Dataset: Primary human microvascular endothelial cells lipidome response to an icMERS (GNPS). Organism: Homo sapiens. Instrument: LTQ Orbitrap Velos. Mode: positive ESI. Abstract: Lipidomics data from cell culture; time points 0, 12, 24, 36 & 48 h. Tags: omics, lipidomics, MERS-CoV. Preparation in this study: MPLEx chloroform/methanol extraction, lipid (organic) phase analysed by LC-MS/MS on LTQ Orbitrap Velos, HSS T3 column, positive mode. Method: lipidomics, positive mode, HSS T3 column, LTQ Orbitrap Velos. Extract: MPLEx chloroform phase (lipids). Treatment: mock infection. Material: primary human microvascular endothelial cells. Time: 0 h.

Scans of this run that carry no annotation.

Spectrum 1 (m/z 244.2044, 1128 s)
	(112.010, 3)
	(138.146, 4)
	(159.082, 6)
	(160.981, 2)
	(163.205, 8)
	(167.092, 13)
	(181.176, 18)
	(182.068, 3)
	(187.188, 5)
	(188.041, 6)
	(189.227, 12)
	(201.215, 4)
	(202.175, 14)
	(203.087, 6)
	(209.118, 5)
	(217.226, 4)
	(227.192, 100)
	(229.122, 5)

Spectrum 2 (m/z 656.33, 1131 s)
	(199.130, 2)
	(463.382, 4)
	(544.517, 2)
	(580.569, 4)
	(581.457, 2)
	(587.463, 2)
	(593.475, 2)
	(597.204, 2)
	(598.574, 2)
	(600.303, 2)
	(605.445, 3)
	(610.601, 2)
	(611.422, 13)
	(612.448, 7)
	(637.405, 3)
	(638.673, 14)
	(639.346, 100)
	(648.307, 2)

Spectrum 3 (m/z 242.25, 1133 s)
	(60.076, 2)
	(109.071, 3)
	(123.077, 1)
	(130.116, 5)
	(133.094, 2)
	(136.107, 1)
	(139.143, 1)
	(141.108, 2)
	(143.131, 3)
	(168.171, 1)
	(180.109, 1)
	(189.146, 19)
	(201.043, 5)
	(206.226, 4)
	(207.250, 45)
	(224.236, 30)
	(225.205, 46)
	(242.248, 100)

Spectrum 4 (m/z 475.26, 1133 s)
	(289.061, 3)
	(307.072, 7)
	(307.108, 3)
	(345.124, 19)
	(363.136, 46)
	(401.186, 38)
	(419.196, 100)
	(457.247, 2)
	(475.258, 7)

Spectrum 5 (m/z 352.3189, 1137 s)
	(95.085, 27)
	(97.101, 7)
	(109.101, 25)
	(121.100, 5)
	(123.116, 19)
	(135.116, 6)
	(137.132, 11)
	(141.127, 8)
	(142.158, 10)
	(149.132, 5)
	(151.148, 5)
	(161.132, 6)
	(195.173, 6)
	(299.272, 6)
	(307.298, 10)
	(317.282, 21)
	(335.293, 100)
	(352.321, 21)

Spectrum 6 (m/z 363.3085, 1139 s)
	(85.083, 3)
	(89.114, 22)
	(97.122, 2)
	(107.032, 2)
	(111.147, 2)
	(133.078, 22)
	(151.114, 5)
	(177.114, 21)
	(195.125, 100)
	(257.254, 30)
	(275.232, 3)
	(301.284, 8)
	(305.275, 1)
	(307.132, 17)
	(319.326, 7)
	(327.336, 2)
	(345.312, 14)
	(363.313, 7)

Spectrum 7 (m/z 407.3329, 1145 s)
	(89.059, 15)
	(97.094, 4)
	(111.135, 6)
	(133.041, 52)
	(151.056, 4)
	(177.074, 22)
	(213.181, 4)
	(221.105, 12)
	(239.148, 100)
	(257.245, 50)
	(301.213, 39)
	(319.252, 9)
	(335.232, 12)
	(347.378, 5)
	(349.329, 6)
	(351.233, 4)
	(363.327, 13)
	(389.318, 39)

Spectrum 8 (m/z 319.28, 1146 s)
	(89.098, 17)
	(107.115, 2)
	(123.082, 2)
	(133.098, 20)
	(135.099, 2)
	(149.108, 2)
	(151.084, 100)
	(179.161, 2)
	(205.162, 1)
	(221.126, 2)
	(231.107, 1)
	(235.282, 2)
	(249.153, 1)
	(257.290, 21)
	(263.237, 2)
	(275.320, 1)
	(301.340, 25)
	(302.316, 2)

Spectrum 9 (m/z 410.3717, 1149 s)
	(196.153, 5)
	(210.204, 4)
	(267.194, 4)
	(282.099, 11)
	(288.266, 10)
	(298.345, 4)
	(322.246, 6)
	(337.306, 4)
	(340.421, 4)
	(351.368, 6)
	(352.429, 62)
	(354.239, 8)
	(365.389, 20)
	(369.226, 14)
	(374.314, 19)
	(375.363, 7)
	(392.283, 100)
	(393.265, 40)

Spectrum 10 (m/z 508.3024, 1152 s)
	(135.021, 4)
	(191.064, 30)
	(267.120, 2)
	(283.337, 3)
	(285.104, 83)
	(299.107, 11)
	(323.292, 2)
	(341.174, 100)
	(367.211, 27)
	(395.387, 2)
	(417.176, 41)
	(421.270, 3)
	(445.288, 1)
	(463.307, 3)
	(473.249, 7)
	(489.537, 2)
	(490.355, 9)
	(491.284, 18)

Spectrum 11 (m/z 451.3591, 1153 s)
	(89.081, 4)
	(97.111, 3)
	(133.066, 36)
	(161.189, 2)
	(169.201, 3)
	(177.126, 32)
	(221.162, 10)
	(239.169, 4)
	(257.258, 82)
	(265.156, 11)
	(283.188, 100)
	(301.269, 43)
	(345.278, 2)
	(363.321, 18)
	(405.415, 2)
	(407.381, 15)
	(415.423, 3)
	(433.403, 29)

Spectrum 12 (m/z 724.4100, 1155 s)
	(199.146, 19)
	(364.381, 16)
	(539.434, 24)
	(638.374, 15)
	(661.500, 38)
	(666.503, 21)
	(673.249, 23)
	(675.486, 22)
	(680.236, 21)
	(689.515, 36)
	(690.576, 24)
	(694.399, 17)
	(695.039, 19)
	(705.839, 27)
	(706.539, 81)
	(707.558, 100)
	(715.582, 19)
	(716.525, 23)

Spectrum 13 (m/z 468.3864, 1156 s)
	(97.100, 4)
	(99.116, 2)
	(111.116, 3)
	(113.132, 2)
	(117.090, 4)
	(133.085, 100)
	(151.096, 2)
	(169.194, 4)
	(177.111, 31)
	(195.122, 6)
	(221.138, 3)
	(239.046, 3)
	(239.148, 5)
	(257.247, 8)
	(283.174, 18)
	(301.272, 2)
	(413.052, 7)
	(451.362, 9)

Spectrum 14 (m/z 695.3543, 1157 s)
	(171.170, 3)
	(227.250, 3)
	(283.292, 4)
	(284.304, 2)
	(307.336, 3)
	(308.325, 5)
	(309.329, 4)
	(310.358, 2)
	(565.442, 2)
	(567.514, 2)
	(635.380, 3)
	(637.494, 6)
	(639.218, 3)
	(665.211, 5)
	(677.803, 21)
	(678.532, 20)
	(683.808, 2)
	(686.621, 100)

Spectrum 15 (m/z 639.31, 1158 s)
	(181.025, 2)
	(337.022, 3)
	(338.026, 3)
	(339.027, 2)
	(369.181, 15)
	(393.085, 4)
	(394.088, 7)
	(395.090, 6)
	(433.152, 3)
	(470.120, 2)
	(471.122, 3)
	(525.177, 2)
	(526.182, 14)
	(527.185, 30)
	(582.243, 21)
	(583.247, 100)
	(611.324, 12)
	(639.313, 22)

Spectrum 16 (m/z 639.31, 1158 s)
	(369.195, 2)
	(526.274, 1)
	(527.242, 3)
	(581.487, 2)
	(582.482, 25)
	(583.332, 100)
	(611.381, 19)
	(621.438, 1)
	(622.487, 3)

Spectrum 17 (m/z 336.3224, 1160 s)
	(95.085, 20)
	(97.101, 13)
	(109.101, 21)
	(111.116, 9)
	(114.091, 8)
	(121.100, 9)
	(123.116, 14)
	(128.106, 10)
	(133.101, 7)
	(135.116, 12)
	(137.132, 10)
	(142.122, 7)
	(149.132, 9)
	(161.132, 8)
	(175.147, 9)
	(301.288, 57)
	(319.298, 100)
	(336.323, 98)

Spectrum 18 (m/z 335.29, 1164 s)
	(95.128, 7)
	(123.157, 10)
	(137.138, 7)
	(149.107, 7)
	(151.115, 6)
	(161.137, 5)
	(179.156, 7)
	(193.216, 5)
	(205.226, 5)
	(221.237, 6)
	(223.250, 7)
	(233.234, 7)
	(235.206, 5)
	(251.286, 9)
	(265.296, 8)
	(279.138, 8)
	(299.364, 15)
	(317.300, 100)

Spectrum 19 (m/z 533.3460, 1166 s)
	(392.312, 100)
	(393.032, 6)
	(403.293, 5)
	(420.451, 6)
	(421.313, 22)
	(433.445, 6)
	(445.458, 11)
	(470.396, 6)
	(473.338, 14)
	(475.478, 24)
	(477.311, 7)
	(487.564, 9)
	(488.410, 5)
	(497.497, 13)
	(514.553, 7)
	(515.411, 83)
	(516.437, 38)
	(524.683, 38)

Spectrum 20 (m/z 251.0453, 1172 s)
	(85.122, 3)
	(95.103, 3)
	(97.118, 7)
	(123.057, 18)
	(139.160, 6)
	(151.170, 6)
	(153.136, 4)
	(163.167, 8)
	(167.151, 18)
	(175.111, 3)
	(177.144, 7)
	(179.207, 4)
	(181.201, 5)
	(195.147, 4)
	(205.247, 3)
	(209.108, 7)
	(232.218, 4)
	(233.197, 100)

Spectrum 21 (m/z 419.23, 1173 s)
	(109.101, 2)
	(123.080, 9)
	(123.116, 1)
	(251.046, 19)
	(289.061, 2)
	(307.108, 80)
	(345.123, 5)
	(345.238, 5)
	(363.170, 100)
	(401.185, 3)
	(401.338, 2)

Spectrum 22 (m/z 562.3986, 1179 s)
	(227.181, 3)
	(283.341, 16)
	(352.382, 16)
	(353.299, 6)
	(450.344, 3)
	(475.345, 5)
	(476.423, 6)
	(499.365, 4)
	(517.368, 5)
	(526.531, 4)
	(527.500, 5)
	(531.878, 3)
	(532.492, 5)
	(543.500, 7)
	(544.575, 21)
	(545.493, 14)
	(553.868, 100)
	(554.986, 4)

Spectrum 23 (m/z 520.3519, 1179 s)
	(307.108, 11)
	(363.170, 100)
	(419.233, 53)
	(475.296, 9)

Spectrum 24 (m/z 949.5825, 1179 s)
	(251.046, 6)
	(307.108, 27)
	(309.278, 1)
	(363.170, 100)
	(419.233, 25)
	(475.296, 2)

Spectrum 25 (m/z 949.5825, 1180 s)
	(251.038, 7)
	(307.104, 12)
	(363.169, 55)
	(419.274, 48)
	(475.277, 100)
	(476.080, 3)

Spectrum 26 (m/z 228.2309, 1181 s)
	(60.020, 1)
	(99.107, 1)
	(115.080, 2)
	(127.160, 1)
	(129.169, 2)
	(133.130, 1)
	(147.102, 2)
	(155.202, 1)
	(169.144, 2)
	(170.197, 3)
	(175.206, 35)
	(192.216, 3)
	(193.183, 80)
	(210.209, 17)
	(211.191, 100)

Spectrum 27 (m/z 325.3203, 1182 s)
	(115.976, 1)
	(228.185, 1)
	(284.316, 3)
	(290.341, 2)
	(291.364, 4)
	(298.329, 100)
	(308.289, 14)
	(309.307, 15)

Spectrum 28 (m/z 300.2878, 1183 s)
	(95.085, 10)
	(97.101, 3)
	(109.100, 6)
	(111.117, 2)
	(123.116, 4)
	(125.132, 1)
	(137.132, 1)
	(140.142, 1)
	(151.147, 1)
	(167.116, 1)
	(186.876, 1)
	(221.226, 1)
	(239.236, 7)
	(251.848, 1)
	(282.278, 29)
	(282.317, 2)
	(283.262, 79)
	(300.288, 100)

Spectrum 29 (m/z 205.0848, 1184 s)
	(69.026, 2)
	(81.096, 2)
	(102.026, 2)
	(111.082, 4)
	(121.145, 10)
	(125.156, 3)
	(135.150, 22)
	(145.169, 1)
	(149.086, 100)
	(161.150, 2)
	(177.179, 7)
	(187.229, 25)
	(201.164, 5)

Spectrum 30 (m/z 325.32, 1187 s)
	(95.103, 6)
	(109.119, 14)
	(123.127, 19)
	(151.136, 12)
	(165.156, 18)
	(179.196, 7)
	(191.158, 8)
	(193.217, 8)
	(195.049, 5)
	(251.312, 4)
	(267.238, 4)
	(269.185, 14)
	(279.240, 4)
	(280.233, 4)
	(289.292, 30)
	(298.341, 54)
	(307.305, 100)
	(308.328, 5)

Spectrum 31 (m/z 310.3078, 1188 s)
	(95.130, 16)
	(109.112, 28)
	(111.114, 10)
	(123.152, 24)
	(125.169, 7)
	(127.127, 13)
	(137.127, 19)
	(149.156, 11)
	(151.160, 60)
	(165.190, 30)
	(177.177, 9)
	(205.242, 14)
	(233.225, 14)
	(255.219, 11)
	(267.285, 10)
	(275.299, 76)
	(279.274, 12)
	(293.282, 100)

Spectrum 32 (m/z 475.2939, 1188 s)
	(251.046, 6)
	(289.061, 8)
	(307.072, 11)
	(307.108, 40)
	(345.123, 29)
	(363.168, 100)
	(401.186, 38)
	(419.197, 60)

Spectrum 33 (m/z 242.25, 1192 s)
	(111.121, 5)
	(133.118, 5)
	(141.139, 4)
	(147.159, 7)
	(149.165, 2)
	(159.076, 4)
	(168.128, 4)
	(172.133, 4)
	(182.119, 3)
	(186.100, 4)
	(200.215, 20)
	(201.160, 5)
	(206.143, 11)
	(207.172, 100)
	(211.200, 2)
	(214.227, 4)
	(224.239, 65)
	(225.212, 94)

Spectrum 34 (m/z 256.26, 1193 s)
	(95.113, 4)
	(99.063, 9)
	(121.990, 3)
	(130.137, 4)
	(139.174, 4)
	(154.198, 4)
	(171.138, 9)
	(185.162, 5)
	(196.221, 39)
	(199.209, 5)
	(200.205, 55)
	(203.239, 14)
	(211.222, 4)
	(212.222, 6)
	(228.084, 6)
	(229.022, 4)
	(238.199, 100)
	(239.167, 63)

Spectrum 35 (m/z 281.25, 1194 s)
	(123.087, 8)
	(137.131, 11)
	(151.154, 13)
	(155.123, 8)
	(165.170, 12)
	(169.141, 8)
	(179.207, 11)
	(183.168, 12)
	(197.138, 15)
	(205.123, 7)
	(207.150, 25)
	(211.164, 8)
	(225.154, 9)
	(235.243, 42)
	(245.230, 20)
	(246.260, 13)
	(263.233, 100)
	(264.276, 23)

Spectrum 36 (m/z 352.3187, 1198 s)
	(95.085, 29)
	(97.100, 7)
	(109.101, 24)
	(121.101, 5)
	(123.116, 20)
	(135.116, 6)
	(137.132, 11)
	(141.127, 8)
	(142.158, 10)
	(151.147, 5)
	(161.132, 7)
	(195.174, 5)
	(251.199, 5)
	(299.272, 6)
	(307.298, 10)
	(317.282, 21)
	(335.293, 100)
	(352.321, 24)

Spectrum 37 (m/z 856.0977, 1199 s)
	(283.253, 2)
	(339.996, 27)
	(436.080, 6)
	(454.241, 1)
	(480.790, 2)
	(482.031, 100)
	(499.995, 21)
	(502.308, 1)
	(769.662, 3)
	(793.906, 1)
	(812.287, 1)
	(814.302, 2)
	(821.522, 1)
	(837.671, 4)
	(838.999, 41)
	(839.673, 3)
	(843.617, 1)
	(847.503, 2)

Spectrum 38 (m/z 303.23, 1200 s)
	(135.080, 2)
	(149.059, 6)
	(149.096, 2)
	(173.095, 14)
	(175.111, 2)
	(177.090, 6)
	(187.111, 2)
	(189.127, 1)
	(191.106, 3)
	(201.127, 66)
	(215.142, 1)
	(219.137, 5)
	(229.157, 1)
	(233.152, 1)
	(285.220, 2)
	(303.231, 100)

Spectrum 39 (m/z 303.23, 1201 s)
	(135.138, 6)
	(149.105, 13)
	(163.212, 5)
	(173.181, 5)
	(175.190, 4)
	(177.142, 7)
	(189.193, 3)
	(191.101, 22)
	(201.134, 100)
	(203.241, 4)
	(205.190, 4)
	(217.204, 4)
	(219.144, 21)
	(233.181, 12)
	(247.101, 12)
	(257.263, 8)
	(285.259, 50)
	(286.339, 5)

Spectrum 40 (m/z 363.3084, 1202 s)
	(85.098, 2)
	(89.052, 24)
	(97.097, 2)
	(107.047, 2)
	(111.144, 2)
	(113.116, 1)
	(133.059, 24)
	(151.070, 4)
	(169.179, 2)
	(177.115, 20)
	(195.107, 100)
	(257.195, 30)
	(275.310, 2)
	(301.306, 8)
	(307.153, 2)
	(319.238, 7)
	(345.384, 4)

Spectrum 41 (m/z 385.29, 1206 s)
	(217.223, 6)
	(241.156, 6)
	(245.270, 7)
	(255.304, 7)
	(259.112, 20)
	(263.240, 9)
	(273.140, 29)
	(311.270, 6)
	(323.393, 8)
	(329.203, 51)
	(339.369, 11)
	(340.401, 7)
	(341.411, 6)
	(343.159, 6)
	(349.315, 9)
	(357.335, 23)
	(367.300, 100)
	(368.294, 25)

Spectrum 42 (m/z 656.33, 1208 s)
	(199.198, 2)
	(255.250, 3)
	(269.299, 3)
	(459.179, 2)
	(463.301, 2)
	(544.455, 2)
	(580.572, 3)
	(593.396, 2)
	(597.396, 2)
	(600.362, 2)
	(610.581, 2)
	(611.465, 16)
	(612.519, 2)
	(621.466, 2)
	(637.552, 3)
	(638.732, 16)
	(639.425, 100)
	(640.420, 1)

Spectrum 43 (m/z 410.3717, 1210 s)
	(140.174, 3)
	(282.211, 3)
	(288.213, 3)
	(298.321, 6)
	(336.180, 4)
	(350.375, 8)
	(351.249, 4)
	(352.348, 55)
	(364.412, 9)
	(365.344, 9)
	(369.212, 12)
	(373.298, 4)
	(374.450, 11)
	(375.373, 3)
	(378.396, 3)
	(382.425, 7)
	(392.373, 100)
	(393.287, 27)

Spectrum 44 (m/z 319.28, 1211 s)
	(85.102, 1)
	(89.102, 18)
	(107.137, 2)
	(123.138, 1)
	(133.065, 21)
	(135.108, 1)
	(137.133, 1)
	(151.074, 100)
	(165.198, 1)
	(169.167, 1)
	(179.100, 1)
	(181.187, 1)
	(217.259, 1)
	(235.255, 1)
	(257.224, 20)
	(259.219, 1)
	(263.183, 2)
	(301.251, 16)

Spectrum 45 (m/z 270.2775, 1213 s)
	(71.098, 4)
	(137.124, 3)
	(158.153, 100)
	(164.182, 2)
	(167.084, 2)
	(168.217, 2)
	(172.190, 3)
	(180.231, 2)
	(195.200, 2)
	(199.163, 3)
	(210.215, 4)
	(211.225, 4)
	(228.219, 64)
	(234.228, 21)
	(235.224, 3)
	(238.269, 2)
	(252.262, 42)
	(253.296, 12)

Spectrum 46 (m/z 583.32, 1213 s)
	(147.116, 3)
	(148.120, 2)
	(239.047, 3)
	(240.049, 3)
	(255.231, 6)
	(256.234, 3)
	(313.119, 2)
	(337.022, 11)
	(338.026, 14)
	(339.027, 12)
	(393.084, 9)
	(394.088, 21)
	(395.090, 24)
	(470.119, 8)
	(471.121, 18)
	(525.174, 2)
	(526.182, 24)
	(527.184, 100)

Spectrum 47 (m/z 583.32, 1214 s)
	(219.127, 3)
	(341.406, 6)
	(471.273, 1)
	(503.053, 1)
	(525.369, 2)
	(526.266, 22)
	(527.229, 100)
	(528.334, 3)
	(538.536, 3)
	(555.452, 2)
	(564.733, 1)
	(565.413, 21)
	(566.518, 5)

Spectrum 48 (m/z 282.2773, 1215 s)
	(109.103, 7)
	(123.103, 11)
	(137.142, 7)
	(149.091, 6)
	(151.109, 5)
	(157.115, 5)
	(163.168, 9)
	(177.166, 5)
	(181.173, 5)
	(185.206, 5)
	(199.175, 6)
	(207.187, 5)
	(213.244, 5)
	(227.094, 8)
	(247.263, 37)
	(253.260, 6)
	(265.252, 100)
	(266.246, 4)

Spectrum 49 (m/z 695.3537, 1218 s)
	(228.273, 4)
	(281.336, 2)
	(307.353, 6)
	(309.266, 3)
	(405.347, 3)
	(567.370, 3)
	(607.475, 3)
	(637.521, 7)
	(639.376, 6)
	(642.451, 5)
	(643.232, 2)
	(659.800, 3)
	(664.978, 6)
	(676.516, 3)
	(677.650, 27)
	(678.474, 44)
	(686.640, 100)
	(687.615, 4)

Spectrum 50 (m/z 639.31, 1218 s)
	(181.025, 2)
	(337.022, 3)
	(338.026, 3)
	(339.027, 2)
	(369.181, 12)
	(377.090, 2)
	(393.085, 4)
	(394.088, 7)
	(395.090, 6)
	(433.152, 3)
	(470.120, 2)
	(471.122, 2)
	(526.182, 13)
	(527.184, 30)
	(582.243, 21)
	(583.246, 100)
	(611.323, 10)
	(639.312, 24)

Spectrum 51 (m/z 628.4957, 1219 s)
	(97.101, 5)
	(111.116, 4)
	(117.090, 10)
	(125.132, 2)
	(131.070, 3)
	(133.085, 100)
	(135.101, 2)
	(140.143, 2)
	(141.164, 2)
	(171.137, 2)
	(175.096, 2)
	(177.111, 30)
	(197.226, 2)
	(221.137, 4)
	(241.251, 2)
	(283.262, 6)
	(285.278, 4)
	(415.251, 2)

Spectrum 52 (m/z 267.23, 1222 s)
	(95.085, 19)
	(97.100, 8)
	(109.101, 20)
	(111.116, 8)
	(113.059, 11)
	(123.116, 22)
	(137.132, 33)
	(141.090, 19)
	(151.111, 8)
	(151.147, 17)
	(165.127, 18)
	(165.163, 11)
	(179.142, 18)
	(183.137, 41)
	(221.226, 14)
	(231.210, 14)
	(249.220, 61)
	(267.231, 100)

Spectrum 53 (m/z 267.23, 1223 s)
	(97.087, 3)
	(111.046, 3)
	(123.083, 9)
	(137.092, 8)
	(141.070, 4)
	(151.122, 7)
	(155.169, 3)
	(165.124, 13)
	(169.170, 4)
	(179.219, 6)
	(183.116, 17)
	(193.166, 3)
	(197.232, 7)
	(209.238, 3)
	(211.176, 5)
	(221.194, 20)
	(231.167, 12)
	(249.235, 100)

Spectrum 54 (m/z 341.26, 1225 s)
	(135.080, 2)
	(149.059, 1)
	(298.309, 6)
	(299.312, 3)
	(312.325, 1)
	(313.328, 2)
	(341.265, 100)

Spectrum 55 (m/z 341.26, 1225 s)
	(121.127, 6)
	(123.157, 9)
	(135.053, 36)
	(149.102, 7)
	(219.174, 8)
	(229.170, 14)
	(253.230, 7)
	(257.269, 9)
	(267.248, 15)
	(271.172, 18)
	(281.283, 11)
	(284.317, 7)
	(285.249, 40)
	(295.295, 9)
	(299.306, 62)
	(305.321, 11)
	(323.261, 100)
	(324.272, 17)

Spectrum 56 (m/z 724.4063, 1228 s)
	(364.300, 19)
	(603.371, 28)
	(637.159, 18)
	(638.420, 17)
	(661.514, 29)
	(665.255, 18)
	(666.472, 22)
	(668.378, 16)
	(675.381, 17)
	(678.528, 21)
	(688.753, 18)
	(690.578, 23)
	(694.814, 21)
	(706.645, 79)
	(707.570, 100)
	(713.835, 17)
	(715.451, 40)
	(716.167, 39)

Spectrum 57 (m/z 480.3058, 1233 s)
	(195.157, 1)
	(209.155, 2)
	(255.128, 6)
	(339.308, 27)
	(419.418, 3)
	(445.427, 2)
	(461.671, 6)
	(462.334, 100)
	(463.296, 22)

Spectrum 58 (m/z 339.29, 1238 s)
	(137.135, 7)
	(151.155, 5)
	(165.175, 4)
	(177.199, 3)
	(183.124, 3)
	(195.225, 4)
	(227.235, 3)
	(237.167, 3)
	(255.183, 3)
	(263.230, 3)
	(265.221, 4)
	(279.297, 4)
	(283.250, 26)
	(293.301, 39)
	(303.368, 10)
	(304.318, 4)
	(321.299, 100)
	(322.320, 7)

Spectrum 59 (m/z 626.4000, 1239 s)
	(255.193, 2)
	(285.114, 2)
	(309.190, 2)
	(339.308, 2)
	(341.167, 38)
	(552.331, 1)
	(553.316, 17)
	(581.474, 1)
	(608.080, 2)
	(609.319, 100)

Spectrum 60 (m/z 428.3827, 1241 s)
	(270.234, 6)
	(284.983, 11)
	(287.734, 7)
	(297.332, 9)
	(309.316, 12)
	(341.011, 38)
	(347.423, 8)
	(351.311, 6)
	(359.164, 5)
	(365.364, 45)
	(371.439, 6)
	(372.264, 23)
	(373.339, 8)
	(383.296, 38)
	(384.451, 9)
	(393.364, 22)
	(410.387, 63)
	(411.388, 100)

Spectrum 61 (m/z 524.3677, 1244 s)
	(184.089, 23)
	(239.031, 3)
	(331.197, 2)
	(413.060, 2)
	(463.264, 3)
	(469.131, 100)
	(469.813, 2)
	(473.402, 1)
	(489.462, 1)
	(506.361, 59)
	(507.341, 5)

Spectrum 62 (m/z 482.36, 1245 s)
	(104.125, 14)
	(283.138, 5)
	(341.326, 8)
	(419.422, 2)
	(421.284, 2)
	(437.336, 2)
	(447.467, 2)
	(464.416, 31)
	(465.394, 100)
	(465.995, 2)
	(473.802, 1)

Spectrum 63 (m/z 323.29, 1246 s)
	(109.088, 10)
	(123.119, 16)
	(137.104, 5)
	(151.091, 7)
	(165.181, 6)
	(179.221, 5)
	(181.208, 4)
	(191.201, 6)
	(211.263, 5)
	(221.208, 4)
	(239.223, 6)
	(253.269, 4)
	(263.278, 5)
	(265.224, 22)
	(267.204, 6)
	(281.223, 4)
	(287.303, 22)
	(305.297, 100)

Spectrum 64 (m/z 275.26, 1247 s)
	(89.055, 29)
	(107.030, 100)
	(113.073, 1)
	(135.106, 2)
	(149.091, 4)
	(151.116, 2)
	(163.192, 2)
	(191.153, 16)
	(205.209, 4)
	(219.213, 3)
	(229.278, 1)
	(247.233, 1)
	(257.218, 16)
	(258.197, 2)

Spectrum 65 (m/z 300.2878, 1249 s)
	(95.085, 11)
	(97.100, 4)
	(109.100, 9)
	(111.116, 1)
	(123.117, 7)
	(137.133, 2)
	(140.143, 1)
	(142.055, 1)
	(221.222, 1)
	(239.236, 11)
	(264.267, 1)
	(265.855, 1)
	(270.277, 1)
	(272.294, 2)
	(282.278, 44)
	(282.314, 2)
	(283.262, 89)
	(300.288, 100)

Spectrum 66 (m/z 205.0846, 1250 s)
	(107.117, 1)
	(121.147, 7)
	(135.068, 25)
	(147.079, 4)
	(149.060, 100)
	(164.077, 1)
	(187.239, 15)
	(203.203, 1)

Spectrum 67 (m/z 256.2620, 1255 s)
	(56.952, 22)
	(85.079, 36)
	(102.073, 17)
	(109.109, 7)
	(121.137, 7)
	(137.158, 16)
	(158.140, 10)
	(171.212, 9)
	(186.222, 8)
	(195.153, 14)
	(196.187, 42)
	(199.220, 9)
	(201.118, 8)
	(203.249, 20)
	(210.165, 11)
	(214.217, 52)
	(221.253, 62)
	(239.156, 100)

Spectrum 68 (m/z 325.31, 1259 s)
	(95.105, 7)
	(99.117, 6)
	(109.121, 14)
	(111.135, 7)
	(123.125, 21)
	(149.143, 6)
	(151.111, 17)
	(165.194, 20)
	(177.223, 5)
	(193.186, 11)
	(205.241, 8)
	(233.269, 5)
	(251.229, 4)
	(265.277, 6)
	(269.211, 8)
	(279.245, 4)
	(289.277, 44)
	(307.303, 100)

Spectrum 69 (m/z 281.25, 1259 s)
	(109.145, 5)
	(111.141, 5)
	(123.099, 8)
	(137.103, 13)
	(151.144, 15)
	(155.124, 6)
	(165.189, 10)
	(169.165, 9)
	(179.180, 10)
	(197.170, 14)
	(205.082, 5)
	(207.165, 23)
	(211.188, 9)
	(225.201, 9)
	(235.258, 39)
	(245.303, 17)
	(263.216, 100)
	(264.214, 25)

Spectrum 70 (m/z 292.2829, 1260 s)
	(123.101, 10)
	(131.118, 4)
	(135.179, 6)
	(149.122, 4)
	(151.162, 11)
	(153.112, 4)
	(164.147, 4)
	(165.207, 6)
	(180.231, 5)
	(194.233, 10)
	(209.252, 9)
	(221.082, 5)
	(222.208, 11)
	(233.076, 4)
	(250.258, 8)
	(257.183, 8)
	(274.244, 50)
	(275.216, 100)

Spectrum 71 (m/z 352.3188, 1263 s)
	(95.085, 29)
	(97.101, 6)
	(109.101, 25)
	(121.101, 6)
	(123.116, 21)
	(135.116, 6)
	(137.132, 10)
	(141.127, 7)
	(142.159, 15)
	(151.148, 6)
	(161.132, 7)
	(195.174, 5)
	(209.153, 5)
	(299.272, 5)
	(307.298, 10)
	(317.283, 22)
	(335.293, 100)
	(352.321, 27)

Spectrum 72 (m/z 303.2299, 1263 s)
	(135.080, 2)
	(149.059, 4)
	(149.096, 2)
	(173.095, 23)
	(175.111, 2)
	(177.090, 8)
	(187.111, 2)
	(191.106, 3)
	(201.127, 83)
	(215.142, 2)
	(218.129, 1)
	(219.137, 5)
	(285.220, 1)
	(303.231, 100)

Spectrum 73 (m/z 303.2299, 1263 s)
	(135.143, 5)
	(149.167, 8)
	(163.194, 3)
	(177.177, 4)
	(185.188, 2)
	(191.106, 11)
	(201.093, 100)
	(202.184, 3)
	(203.138, 2)
	(205.154, 4)
	(215.235, 2)
	(219.134, 14)
	(233.214, 6)
	(245.226, 3)
	(247.192, 5)
	(257.232, 3)
	(285.214, 40)
	(303.234, 85)

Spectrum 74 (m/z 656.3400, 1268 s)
	(255.290, 2)
	(269.287, 2)
	(460.329, 1)
	(568.558, 1)
	(580.670, 2)
	(581.385, 1)
	(593.322, 2)
	(598.415, 2)
	(610.534, 2)
	(611.417, 13)
	(621.650, 2)
	(626.675, 1)
	(637.557, 1)
	(638.625, 12)
	(639.373, 100)
	(647.948, 1)
